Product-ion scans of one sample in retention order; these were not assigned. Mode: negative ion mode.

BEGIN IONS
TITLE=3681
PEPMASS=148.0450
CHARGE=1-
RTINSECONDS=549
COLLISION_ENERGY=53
91.9909 100
75.6700 70
59.9850 69
74.0731 64
53.8699 54
58.3869 53
END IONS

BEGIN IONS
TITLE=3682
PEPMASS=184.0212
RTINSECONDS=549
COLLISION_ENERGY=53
68.9959 100
69.9993 46
91.9907 30
113.9905 19
95.9752 15
END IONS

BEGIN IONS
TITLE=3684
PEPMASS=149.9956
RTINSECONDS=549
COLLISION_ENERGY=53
149.9956 100
69.1289 72
65.7033 68
114.8291 67
62.7582 58
58.6076 56
63.0409 54
END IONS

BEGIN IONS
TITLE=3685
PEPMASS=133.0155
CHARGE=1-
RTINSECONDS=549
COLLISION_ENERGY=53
116.0088 100
72.0175 58
91.9908 25
71.0140 24
73.9967 22
107.0376 20
65.0146 17
51.0746 12
END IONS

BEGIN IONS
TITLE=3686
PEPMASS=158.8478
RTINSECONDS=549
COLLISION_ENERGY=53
158.8477 100
91.9917 24
73.9871 12
56.0165 12
126.1180 12
65.0150 12
END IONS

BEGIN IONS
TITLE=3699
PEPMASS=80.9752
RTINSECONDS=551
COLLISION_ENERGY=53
75.7447 100
66.7838 92
70.1851 86
61.3657 82
END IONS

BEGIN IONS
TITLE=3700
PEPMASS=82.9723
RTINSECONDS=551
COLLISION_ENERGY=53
66.9596 100
54.9042 23
59.9096 22
END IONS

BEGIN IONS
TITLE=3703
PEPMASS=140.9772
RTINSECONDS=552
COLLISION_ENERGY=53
70.9462 100
91.9762 34
103.4623 34
75.7983 26
75.9444 26
59.1799 24
END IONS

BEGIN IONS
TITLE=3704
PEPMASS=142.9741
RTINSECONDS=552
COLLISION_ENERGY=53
72.9434 100
70.9462 52
91.9938 46
121.5911 40
89.7912 37
75.4164 36
107.5141 35
68.1448 34
50.8217 28
END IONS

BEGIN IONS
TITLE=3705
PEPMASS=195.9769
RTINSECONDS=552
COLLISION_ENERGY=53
160.8434 100
70.9463 11
72.9433 10
79.9579 6
171.1102 6
173.8868 5
56.9524 4
END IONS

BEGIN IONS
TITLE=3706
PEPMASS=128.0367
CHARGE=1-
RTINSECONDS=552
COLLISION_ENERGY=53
128.0368 100
82.0299 9
69.0502 7
52.0232 6
END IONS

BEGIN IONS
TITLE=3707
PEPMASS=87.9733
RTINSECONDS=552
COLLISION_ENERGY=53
67.5428 100
76.0325 97
69.6008 90
53.4208 88
END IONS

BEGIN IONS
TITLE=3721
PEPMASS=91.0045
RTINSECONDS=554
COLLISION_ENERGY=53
73.3941 100
72.4766 89
78.7873 88
51.1160 86
69.7726 86
76.8834 81
60.9437 76
59.9951 72
54.1092 71
53.7829 70
END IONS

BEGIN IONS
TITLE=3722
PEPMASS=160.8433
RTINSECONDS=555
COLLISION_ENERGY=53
160.8434 100
149.0015 1
68.0338 1
END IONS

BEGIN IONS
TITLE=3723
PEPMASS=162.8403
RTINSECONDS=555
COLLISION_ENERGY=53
162.8405 100
131.2233 1
71.9984 1
END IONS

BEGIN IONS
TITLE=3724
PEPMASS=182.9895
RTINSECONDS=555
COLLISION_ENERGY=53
68.9958 100
112.9870 22
END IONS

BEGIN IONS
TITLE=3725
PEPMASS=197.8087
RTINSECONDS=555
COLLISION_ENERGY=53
162.8406 100
160.8435 42
197.8092 39
91.9936 5
91.9887 5
191.1054 5
147.8523 4
END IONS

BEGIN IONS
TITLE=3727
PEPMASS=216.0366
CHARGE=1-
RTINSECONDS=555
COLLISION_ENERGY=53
184.0557 100
79.4878 93
155.5879 92
113.2929 91
202.2763 88
65.7419 80
75.9751 79
134.2779 78
82.2088 75
112.2076 74
END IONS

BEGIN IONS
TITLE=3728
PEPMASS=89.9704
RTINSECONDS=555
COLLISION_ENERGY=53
78.2561 100
85.5621 81
END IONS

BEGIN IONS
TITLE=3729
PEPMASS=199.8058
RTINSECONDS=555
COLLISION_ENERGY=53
162.8404 100
164.8369 74
199.8056 70
91.9905 18
170.1287 13
134.1029 13
62.0228 12
144.9293 12
171.0296 11
END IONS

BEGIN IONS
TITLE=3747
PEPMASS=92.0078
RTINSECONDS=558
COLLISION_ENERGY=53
78.9801 100
61.9787 91
END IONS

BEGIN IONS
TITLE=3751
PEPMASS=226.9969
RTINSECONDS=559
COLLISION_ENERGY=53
112.9893 100
71.0141 82
99.0094 42
91.9909 41
111.0101 38
END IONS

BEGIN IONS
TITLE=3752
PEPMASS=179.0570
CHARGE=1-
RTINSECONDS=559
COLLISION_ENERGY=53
59.0138 100
71.0141 27
91.9899 16
75.8886 10
END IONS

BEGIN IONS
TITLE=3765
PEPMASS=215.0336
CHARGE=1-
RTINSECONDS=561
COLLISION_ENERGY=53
157.9879 100
68.0370 89
57.9209 85
END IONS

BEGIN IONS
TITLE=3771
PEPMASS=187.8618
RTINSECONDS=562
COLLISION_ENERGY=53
61.9883 100
159.8803 45
141.8693 38
91.9901 15
END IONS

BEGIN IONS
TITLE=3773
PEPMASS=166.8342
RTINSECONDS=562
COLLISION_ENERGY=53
166.8347 100
91.9889 23
74.0756 16
72.0296 15
56.9793 14
55.0424 14
END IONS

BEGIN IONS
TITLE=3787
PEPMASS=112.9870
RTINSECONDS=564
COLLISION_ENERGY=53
68.9958 100
112.9870 4
END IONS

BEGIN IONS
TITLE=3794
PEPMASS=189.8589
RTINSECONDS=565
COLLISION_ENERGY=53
61.9884 100
143.8668 47
161.8771 37
91.9899 11
84.8921 9
172.0787 9
143.8899 9
END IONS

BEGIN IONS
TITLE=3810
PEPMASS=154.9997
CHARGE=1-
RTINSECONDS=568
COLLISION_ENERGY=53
55.0188 100
155.0002 32
91.9919 31
127.5855 14
85.3835 13
61.4067 11
80.8106 11
51.1840 10
END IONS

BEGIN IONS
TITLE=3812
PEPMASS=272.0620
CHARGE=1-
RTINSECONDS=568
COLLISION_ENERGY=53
61.9883 100
91.9931 6
END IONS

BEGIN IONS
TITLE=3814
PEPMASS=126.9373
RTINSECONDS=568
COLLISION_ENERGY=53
82.9466 100
91.9903 39
110.1479 19
118.8707 18
62.0760 18
END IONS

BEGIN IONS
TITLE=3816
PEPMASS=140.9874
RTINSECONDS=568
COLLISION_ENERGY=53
91.9928 100
118.2329 84
99.3315 82
70.9966 79
52.5482 76
80.7588 68
80.2261 67
51.4371 66
50.6061 56
END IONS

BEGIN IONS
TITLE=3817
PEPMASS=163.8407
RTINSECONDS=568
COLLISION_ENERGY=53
163.8415 100
91.9920 38
143.8266 23
129.0656 23
END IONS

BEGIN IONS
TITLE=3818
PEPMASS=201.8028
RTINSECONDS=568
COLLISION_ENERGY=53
164.8376 100
201.8025 45
91.9911 40
196.9007 38
END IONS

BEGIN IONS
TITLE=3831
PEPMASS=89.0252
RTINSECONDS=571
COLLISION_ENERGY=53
89.0252 100
71.0140 4
87.0095 2
58.7406 2
56.3990 2
77.1776 1
57.6490 1
END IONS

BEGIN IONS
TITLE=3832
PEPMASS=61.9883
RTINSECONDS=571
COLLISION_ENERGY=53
61.9883 100
END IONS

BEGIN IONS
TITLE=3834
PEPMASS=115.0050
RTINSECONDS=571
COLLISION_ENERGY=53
71.0141 100
99.0111 44
75.8078 44
81.2603 44
86.6989 43
72.8746 42
55.1149 33
END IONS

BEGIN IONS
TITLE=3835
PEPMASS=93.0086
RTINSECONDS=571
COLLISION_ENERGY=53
65.0146 100
93.0102 70
87.6698 63
65.9986 55
86.7066 51
51.1067 42
54.5368 39
END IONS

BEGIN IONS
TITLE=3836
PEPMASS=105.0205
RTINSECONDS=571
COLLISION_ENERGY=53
105.0205 100
72.9935 40
75.0093 36
59.0140 24
61.8935 8
END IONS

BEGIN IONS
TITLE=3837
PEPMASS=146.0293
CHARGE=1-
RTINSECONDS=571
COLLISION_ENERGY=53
91.9915 100
60.9213 31
53.8950 29
END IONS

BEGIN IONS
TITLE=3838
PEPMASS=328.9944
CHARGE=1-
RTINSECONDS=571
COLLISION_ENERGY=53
79.9578 100
80.9657 65
124.0089 64
91.9922 19
207.1536 11
97.0890 8
END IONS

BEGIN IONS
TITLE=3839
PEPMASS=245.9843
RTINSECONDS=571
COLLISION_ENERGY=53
61.9884 100
130.5185 6
110.3953 5
66.2738 5
89.3399 4
61.0731 4
END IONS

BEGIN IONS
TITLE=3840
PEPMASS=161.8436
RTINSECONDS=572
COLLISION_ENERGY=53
161.8439 100
91.9893 29
138.0077 29
144.1557 26
50.9802 23
END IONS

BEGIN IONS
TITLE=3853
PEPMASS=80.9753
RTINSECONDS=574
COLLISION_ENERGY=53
71.7847 100
53.5429 90
69.8584 87
55.1874 86
71.4458 82
54.0361 76
END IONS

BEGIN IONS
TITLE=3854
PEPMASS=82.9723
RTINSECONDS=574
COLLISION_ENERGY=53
66.9593 100
64.0452 9
END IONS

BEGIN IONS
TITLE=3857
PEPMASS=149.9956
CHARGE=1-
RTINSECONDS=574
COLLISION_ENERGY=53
149.9962 100
91.9900 67
106.0064 65
87.9597 60
END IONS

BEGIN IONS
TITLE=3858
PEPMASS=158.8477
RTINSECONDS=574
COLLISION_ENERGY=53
158.8485 100
91.9925 39
55.9814 17
63.0453 16
END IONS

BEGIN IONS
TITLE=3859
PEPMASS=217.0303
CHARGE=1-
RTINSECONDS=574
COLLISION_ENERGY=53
91.9909 100
112.0205 99
154.4191 80
201.7418 76
147.4708 76
58.0805 72
65.6551 71
65.3778 61
114.5795 60
END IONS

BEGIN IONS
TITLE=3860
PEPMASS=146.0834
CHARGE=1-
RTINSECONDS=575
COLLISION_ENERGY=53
91.9905 100
139.3729 58
57.0346 50
123.3870 49
144.3467 45
55.7852 43
69.5310 41
85.9811 40
59.3945 36
50.7766 35
END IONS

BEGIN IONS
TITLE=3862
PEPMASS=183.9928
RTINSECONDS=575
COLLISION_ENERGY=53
68.9960 100
69.9993 42
169.0996 16
166.8310 13
91.9889 12
END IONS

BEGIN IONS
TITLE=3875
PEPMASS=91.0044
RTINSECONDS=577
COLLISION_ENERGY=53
79.2075 100
62.8658 86
86.2435 85
70.5756 82
51.9964 78
END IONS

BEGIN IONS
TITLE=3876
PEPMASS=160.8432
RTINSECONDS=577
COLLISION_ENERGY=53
160.8435 100
135.9554 1
110.7628 1
122.9181 1
78.4521 1
68.3507 1
120.5456 1
END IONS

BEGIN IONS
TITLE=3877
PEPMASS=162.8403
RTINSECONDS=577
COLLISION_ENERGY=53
162.8405 100
91.9921 2
73.9715 1
59.8985 1
END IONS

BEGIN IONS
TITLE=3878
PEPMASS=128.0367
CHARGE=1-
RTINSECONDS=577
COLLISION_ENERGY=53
128.0368 100
91.9916 13
53.0464 7
109.8720 7
55.9349 6
END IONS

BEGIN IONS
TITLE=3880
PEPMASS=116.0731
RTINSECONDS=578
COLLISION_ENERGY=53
116.0730 100
91.9928 17
91.9856 13
59.8897 12
END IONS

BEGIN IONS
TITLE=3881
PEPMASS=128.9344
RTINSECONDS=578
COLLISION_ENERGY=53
84.9437 100
55.6810 17
85.3364 16
110.8235 15
82.1023 15
74.7918 13
54.4220 11
END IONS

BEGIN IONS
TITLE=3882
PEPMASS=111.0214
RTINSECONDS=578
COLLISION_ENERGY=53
111.0216 100
86.3374 48
105.8384 46
68.8074 45
90.8101 40
66.6907 38
52.8819 35
50.7063 31
END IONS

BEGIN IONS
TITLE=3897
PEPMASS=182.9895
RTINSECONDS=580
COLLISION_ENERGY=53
68.9959 100
112.9871 25
END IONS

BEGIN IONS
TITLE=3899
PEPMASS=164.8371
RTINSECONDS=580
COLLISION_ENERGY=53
164.8373 100
79.9578 22
91.9903 11
143.1328 7
END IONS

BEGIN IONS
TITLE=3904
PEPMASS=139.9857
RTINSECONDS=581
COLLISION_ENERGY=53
95.9354 100
91.9920 73
139.9857 57
104.1663 33
108.6836 29
56.1345 23
END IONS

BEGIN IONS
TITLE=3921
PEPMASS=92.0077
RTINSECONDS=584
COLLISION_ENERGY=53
61.6000 100
77.6510 99
53.3171 89
55.3884 79
END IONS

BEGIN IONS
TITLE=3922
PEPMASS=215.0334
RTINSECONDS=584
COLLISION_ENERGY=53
91.9907 100
171.5733 54
174.6399 45
74.0383 42
64.5696 40
80.0593 37
53.2330 34
53.5012 34
END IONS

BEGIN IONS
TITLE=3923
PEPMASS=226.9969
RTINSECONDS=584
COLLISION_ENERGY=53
112.9898 100
91.9912 88
71.0141 80
99.0101 71
79.9600 45
END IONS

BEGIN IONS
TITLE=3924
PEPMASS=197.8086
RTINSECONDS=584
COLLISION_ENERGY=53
162.8405 100
197.8090 66
160.8434 38
91.9919 7
195.0572 5
180.8305 5
168.8560 4
END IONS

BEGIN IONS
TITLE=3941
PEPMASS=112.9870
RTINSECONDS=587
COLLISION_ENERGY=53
68.9959 100
112.9871 4
END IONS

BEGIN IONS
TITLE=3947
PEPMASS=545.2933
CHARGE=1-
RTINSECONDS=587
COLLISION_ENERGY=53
545.2924 100
143.1201 44
91.9900 37
73.0413 36
256.2029 36
246.7947 31
157.0066 27
116.0732 26
328.2916 24
141.9021 24
END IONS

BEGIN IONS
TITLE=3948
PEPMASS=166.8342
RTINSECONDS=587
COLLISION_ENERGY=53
166.8344 100
91.9902 76
68.9962 68
115.0895 46
73.9161 40
END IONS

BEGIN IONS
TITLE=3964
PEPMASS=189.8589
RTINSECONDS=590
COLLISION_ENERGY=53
61.9884 100
143.8665 66
161.8775 42
91.9894 13
137.9859 9
107.8786 9
54.0394 7
END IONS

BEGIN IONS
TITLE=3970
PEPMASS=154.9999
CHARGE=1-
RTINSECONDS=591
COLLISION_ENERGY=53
55.0188 100
91.9899 83
155.0002 69
148.8880 61
87.9624 54
62.0393 51
END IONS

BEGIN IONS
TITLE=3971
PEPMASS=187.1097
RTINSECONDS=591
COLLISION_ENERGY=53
91.9926 100
187.1092 60
88.0410 50
61.9527 36
END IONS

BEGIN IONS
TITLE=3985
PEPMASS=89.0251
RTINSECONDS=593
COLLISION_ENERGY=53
89.0251 100
71.0140 4
87.0091 2
55.0324 2
END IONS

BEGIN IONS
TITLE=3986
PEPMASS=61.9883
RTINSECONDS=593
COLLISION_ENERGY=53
61.9884 100
END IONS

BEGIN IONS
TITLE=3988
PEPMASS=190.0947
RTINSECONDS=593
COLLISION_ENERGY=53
190.0952 100
172.0717 60
127.0786 54
99.0559 34
75.0128 25
63.0041 16
65.9102 15
52.9692 14
END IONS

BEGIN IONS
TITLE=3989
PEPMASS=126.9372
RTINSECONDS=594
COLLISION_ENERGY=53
82.9465 100
91.9932 27
91.9880 14
70.1071 10
END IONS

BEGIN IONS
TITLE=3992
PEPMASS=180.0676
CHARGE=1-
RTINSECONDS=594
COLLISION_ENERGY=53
120.0552 100
164.0449 85
91.9912 47
72.0094 46
73.0126 45
119.0516 43
51.0014 40
59.9531 37
END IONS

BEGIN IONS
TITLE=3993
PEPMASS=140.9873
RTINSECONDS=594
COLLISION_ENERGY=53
91.9915 100
75.4403 59
79.9702 54
117.6741 53
52.0757 42
END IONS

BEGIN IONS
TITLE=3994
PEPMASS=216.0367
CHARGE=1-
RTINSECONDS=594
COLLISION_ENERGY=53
91.9897 100
99.8043 53
61.9292 44
60.1191 43
60.5335 41
52.1239 41
51.8647 36
END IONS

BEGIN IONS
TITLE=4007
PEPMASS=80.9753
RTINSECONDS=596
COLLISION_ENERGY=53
70.7705 100
69.1716 98
54.1758 98
68.7227 90
57.8119 86
END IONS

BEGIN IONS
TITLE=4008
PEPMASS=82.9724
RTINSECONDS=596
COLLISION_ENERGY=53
66.9593 100
52.9856 12
END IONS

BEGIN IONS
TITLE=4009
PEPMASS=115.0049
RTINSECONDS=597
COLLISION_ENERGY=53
71.0143 100
109.8352 24
94.4883 24
82.5157 23
63.9427 22
95.8838 21
END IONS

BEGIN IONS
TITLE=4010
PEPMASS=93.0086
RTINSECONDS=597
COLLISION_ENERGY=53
65.0146 100
93.0104 75
END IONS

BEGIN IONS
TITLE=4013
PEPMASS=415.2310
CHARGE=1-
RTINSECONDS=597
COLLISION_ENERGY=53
415.2331 100
131.0841 85
91.9904 46
257.1985 46
329.1094 29
161.0648 26
93.8781 25
END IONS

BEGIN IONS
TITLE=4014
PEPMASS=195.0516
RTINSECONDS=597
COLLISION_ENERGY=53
59.0138 100
91.9907 69
71.0141 38
168.8527 28
END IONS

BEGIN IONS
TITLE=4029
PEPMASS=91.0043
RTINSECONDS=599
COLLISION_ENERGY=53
72.6526 100
61.7520 100
56.6183 98
END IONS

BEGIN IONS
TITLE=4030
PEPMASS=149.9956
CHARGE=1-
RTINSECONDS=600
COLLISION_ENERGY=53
149.9958 100
91.9910 95
145.9250 87
63.9325 63
END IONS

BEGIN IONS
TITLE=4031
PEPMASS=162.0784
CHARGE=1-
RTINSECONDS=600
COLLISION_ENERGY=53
91.9924 100
85.9356 68
85.9683 55
59.9665 51
53.0409 45
END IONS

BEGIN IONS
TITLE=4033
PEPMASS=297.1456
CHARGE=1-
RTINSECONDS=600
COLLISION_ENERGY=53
180.0678 100
163.0417 72
68.9959 49
119.0512 41
281.9202 24
91.9912 23
79.9576 21
143.0083 21
72.0095 21
81.0882 19
END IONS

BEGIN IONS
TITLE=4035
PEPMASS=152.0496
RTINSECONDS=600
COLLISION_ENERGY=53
119.3680 100
63.9510 98
87.2311 95
91.6516 93
101.4971 92
93.0731 88
END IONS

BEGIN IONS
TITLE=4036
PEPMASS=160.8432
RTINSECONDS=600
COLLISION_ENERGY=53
160.8448 100
54.7846 68
91.9899 64
148.5299 63
132.3635 63
96.3463 57
96.3532 56
55.7180 56
59.5488 54
55.8706 53
END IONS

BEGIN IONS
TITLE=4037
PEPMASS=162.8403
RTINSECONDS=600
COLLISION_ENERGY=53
91.9930 100
91.9884 85
162.8400 84
144.1050 60
102.9617 60
END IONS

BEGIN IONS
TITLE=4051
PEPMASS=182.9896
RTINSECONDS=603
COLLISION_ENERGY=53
68.9959 100
112.9871 24
END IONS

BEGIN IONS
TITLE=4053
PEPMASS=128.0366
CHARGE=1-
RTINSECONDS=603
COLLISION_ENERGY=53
128.0369 100
111.0055 6
102.8520 5
100.0412 5
END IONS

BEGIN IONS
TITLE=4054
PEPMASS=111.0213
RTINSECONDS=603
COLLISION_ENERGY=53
111.0216 100
66.0265 12
77.7754 12
75.3726 11
52.2129 10
50.2220 9
END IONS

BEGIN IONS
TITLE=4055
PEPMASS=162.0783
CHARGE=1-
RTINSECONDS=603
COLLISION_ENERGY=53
91.9909 100
91.9461 62
69.7932 50
74.6249 47
80.9452 46
END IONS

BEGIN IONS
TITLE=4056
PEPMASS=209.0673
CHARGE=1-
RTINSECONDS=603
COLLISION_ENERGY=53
91.9924 100
94.1029 61
71.0146 51
67.0398 46
END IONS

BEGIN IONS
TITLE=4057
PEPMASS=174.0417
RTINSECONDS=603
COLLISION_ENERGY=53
114.0209 100
86.0256 51
91.9911 25
174.0428 19
61.9139 14
END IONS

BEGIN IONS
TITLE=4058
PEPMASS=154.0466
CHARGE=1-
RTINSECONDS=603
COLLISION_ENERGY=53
135.1260 100
138.1491 88
109.1482 85
62.0042 72
69.9593 68
62.8845 65
END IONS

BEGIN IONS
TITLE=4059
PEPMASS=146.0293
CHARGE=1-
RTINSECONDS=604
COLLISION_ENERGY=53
73.3054 100
71.6719 100
63.6744 93
129.6132 92
81.0719 89
62.7425 78
56.5991 78
67.3350 76
END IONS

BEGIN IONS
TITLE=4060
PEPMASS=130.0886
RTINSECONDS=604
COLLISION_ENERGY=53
130.0888 100
91.9910 75
86.6762 70
END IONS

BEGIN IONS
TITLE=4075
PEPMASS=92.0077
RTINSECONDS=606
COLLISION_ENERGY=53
64.6016 100
65.8520 96
60.6282 84
58.8689 77
END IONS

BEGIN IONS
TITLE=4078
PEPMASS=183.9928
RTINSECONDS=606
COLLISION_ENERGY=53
68.9957 100
69.9992 66
91.9899 35
113.9901 32
END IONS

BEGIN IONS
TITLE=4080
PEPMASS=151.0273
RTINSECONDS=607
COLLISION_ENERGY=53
151.0275 100
108.0210 62
91.9911 46
65.9987 45
84.0763 31
66.9447 31
140.8228 31
65.9082 29
END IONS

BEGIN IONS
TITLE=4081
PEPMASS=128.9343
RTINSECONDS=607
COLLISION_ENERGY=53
84.9441 100
98.4188 73
124.9165 73
58.4788 63
END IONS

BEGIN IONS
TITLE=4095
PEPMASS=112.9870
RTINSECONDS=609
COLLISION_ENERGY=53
68.9958 100
END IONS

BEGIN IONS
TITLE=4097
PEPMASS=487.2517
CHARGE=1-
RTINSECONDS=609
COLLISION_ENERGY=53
487.2546 100
129.1048 86
186.1265 45
73.0414 40
116.0732 26
91.9915 21
225.1380 21
485.0727 17
144.0806 17
83.0257 17
END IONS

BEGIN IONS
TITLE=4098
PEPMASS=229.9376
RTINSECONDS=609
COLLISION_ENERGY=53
68.9959 100
69.9992 35
91.9937 28
97.9322 25
91.9881 23
112.9872 13
84.0005 12
64.9666 12
END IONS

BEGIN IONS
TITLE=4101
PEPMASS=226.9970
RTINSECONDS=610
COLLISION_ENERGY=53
74.3762 100
126.6229 97
88.6351 92
124.5193 88
101.3495 88
191.6638 86
69.8635 85
END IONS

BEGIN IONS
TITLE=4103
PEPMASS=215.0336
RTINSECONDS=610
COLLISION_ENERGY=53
199.9282 100
59.3348 84
65.4270 75
END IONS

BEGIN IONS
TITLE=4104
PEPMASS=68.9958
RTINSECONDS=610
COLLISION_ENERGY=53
61.3675 100
64.7872 96
54.2003 94
52.9399 92
END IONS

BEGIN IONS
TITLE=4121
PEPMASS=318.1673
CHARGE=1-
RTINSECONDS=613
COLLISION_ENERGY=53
91.9907 100
130.0886 55
310.2082 46
265.7662 42
62.0180 37
END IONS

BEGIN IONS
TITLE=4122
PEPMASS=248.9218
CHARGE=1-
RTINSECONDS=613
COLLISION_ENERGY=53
99.9270 100
61.9883 36
167.0089 31
64.9716 28
END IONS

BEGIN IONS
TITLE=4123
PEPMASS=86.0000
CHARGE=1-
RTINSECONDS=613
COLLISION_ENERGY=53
86.0003 100
55.1907 23
50.3026 18
52.9739 18
END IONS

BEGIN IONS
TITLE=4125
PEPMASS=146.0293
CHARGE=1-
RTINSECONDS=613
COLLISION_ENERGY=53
91.9912 100
106.0361 72
74.8891 64
104.8577 62
56.0812 53
END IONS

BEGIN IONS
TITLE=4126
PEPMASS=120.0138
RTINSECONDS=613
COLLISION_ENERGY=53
91.9887 100
86.0952 84
66.8512 79
64.3340 71
82.6155 68
63.5722 64
58.6161 60
END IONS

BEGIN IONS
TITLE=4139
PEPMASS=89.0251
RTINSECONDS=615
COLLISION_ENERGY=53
89.0251 100
71.0140 3
50.9067 1
73.0584 1
END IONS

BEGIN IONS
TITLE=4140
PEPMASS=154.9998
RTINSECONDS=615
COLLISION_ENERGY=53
55.0190 100
155.0012 57
142.8567 27
104.0168 23
148.8217 22
86.8821 20
END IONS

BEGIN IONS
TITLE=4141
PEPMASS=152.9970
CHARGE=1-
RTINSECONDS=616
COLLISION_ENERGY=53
78.9595 100
152.9971 20
END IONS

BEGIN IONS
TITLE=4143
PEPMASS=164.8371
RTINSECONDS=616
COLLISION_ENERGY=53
164.8372 100
91.9900 68
117.6206 35
72.3797 33
64.5759 30
56.5726 29
154.3739 29
72.0888 28
74.1777 27
67.2172 25
END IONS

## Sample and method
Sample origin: Mus musculus
MS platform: Thermo Q Exactive Orbitrap
This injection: time: 4 h after injection; material: duodenum intestinal content; treatment: vehicle (saline); chromatography: HILIC; Merck SeQuant ZIC-HILIC (150 x 2.1 mm, 5 µm); treatment group: Vehicle; sample source: Intestinal content
Title: Rapid modulation of gut microbiota composition by hypothalamic circuits in mice
Accession: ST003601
